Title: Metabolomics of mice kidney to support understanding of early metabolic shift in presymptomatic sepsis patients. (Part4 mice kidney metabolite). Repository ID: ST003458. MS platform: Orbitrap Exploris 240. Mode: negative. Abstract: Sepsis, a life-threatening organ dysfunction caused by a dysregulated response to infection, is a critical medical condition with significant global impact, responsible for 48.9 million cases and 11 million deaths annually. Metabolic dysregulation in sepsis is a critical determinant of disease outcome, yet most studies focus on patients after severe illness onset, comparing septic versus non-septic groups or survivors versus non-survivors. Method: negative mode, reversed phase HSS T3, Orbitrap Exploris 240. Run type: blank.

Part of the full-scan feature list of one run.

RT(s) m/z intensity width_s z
478 207.976 3.5e4 12 -
478 210.884 2.7e4 14 -
479 114.918 8.6e4 71 -
479 425.170 8.2e4 67 -
479 435.206 7.4e4 3 -
479 446.161 4.9e4 53 -
479 350.858 4.2e4 22 -
479 121.923 4.0e4 68 -
479 666.841 3.4e4 10 -
479 597.790 3.3e4 16 -
479 604.792 2.7e4 7 -
479 205.014 2.7e4 11 -
479 215.973 2.4e4 4 -
479 371.901 1.0e5 86 -
479 452.923 6.9e4 69 -
479 170.910 4.9e4 64 -
479 548.798 4.0e4 61 -
479 451.808 3.8e4 9 -
479 312.172 3.3e4 19 -
479 142.925 3.2e4 7 -
479 494.815 2.9e4 42 -
479 380.922 2.9e4 12 -
479 474.192 2.8e4 7 -
479 349.867 2.4e4 6 -
479 200.852 2.4e4 13 -
480 601.762 6.5e4 80 -
480 158.939 5.0e4 78 -
480 100.926 3.7e4 38 -
480 124.891 3.1e4 11 -
480 237.824 2.6e4 6 -
481 226.966 9.8e4 102 -
481 87.925 3.2e4 16 -
481 83.952 2.9e4 6 -
481 657.717 2.8e4 12 -
481 261.901 2.7e4 5 -
481 463.967 1.0e5 7 -
481 465.964 4.7e4 7 -
481 480.811 2.6e4 6 -
481 644.849 2.5e4 9 -
482 446.906 7.7e4 44 -
482 187.904 5.2e4 68 -
482 476.831 5.0e4 80 -
482 75.009 3.4e4 21 -
482 215.846 3.3e4 6 -
482 216.870 2.7e4 11 -
483 409.930 9.2e4 3 -
483 421.956 8.7e4 3 -
483 194.082 6.9e4 3 -
483 561.865 2.9e4 13 -
483 162.934 2.9e4 7 -
483 619.766 2.5e4 9 -
483 219.951 9.7e4 22 -
483 393.894 4.0e4 86 -
483 591.763 3.2e4 5 -
483 573.788 3.1e4 13 -
483 195.874 3.1e4 9 -
483 372.901 2.7e4 9 -
484 194.924 6.6e4 88 -
484 132.923 5.3e4 63 -
484 298.857 4.6e4 42 -
484 482.837 2.6e4 16 -
485 163.929 6.7e4 58 -
485 435.206 4.8e4 3 -
485 657.749 2.8e4 12 -
485 266.896 2.4e4 5 -
485 601.323 1.1e5 3 -
485 375.843 6.3e4 59 -
485 487.994 6.3e4 3 -
485 451.808 3.6e4 5 -
485 386.860 2.9e4 4 -
485 597.789 2.5e4 4 -
486 260.916 5.3e4 34 -
486 144.910 3.5e4 9 -
486 302.874 3.3e4 14 -
486 248.805 2.5e4 10 -
486 483.793 2.5e4 5 -
486 262.858 2.4e4 5 -
487 369.986 9.8e4 3 -
487 382.012 9.1e4 3 -
487 362.049 8.9e4 3 -
487 338.022 4.3e4 3 -
487 436.132 3.4e4 30 -
487 260.902 3.4e4 39 -
487 212.882 2.4e4 5 -
487 394.085 6.2e4 3 -
487 359.031 5.1e4 4 -
487 330.899 4.3e4 36 -
487 325.997 3.9e4 3 -
487 130.940 3.4e4 109 -
487 203.074 3.4e4 10 -
487 156.895 2.3e4 4 -
488 556.228 5.4e4 3 -
488 610.810 4.3e4 49 -
488 546.199 3.9e4 3 -
488 489.826 3.7e4 26 -
488 290.890 2.7e4 5 -
488 195.855 2.6e4 10 -
488 305.860 2.5e4 13 -
488 432.182 2.4e4 6 -
489 462.888 6.9e4 24 -
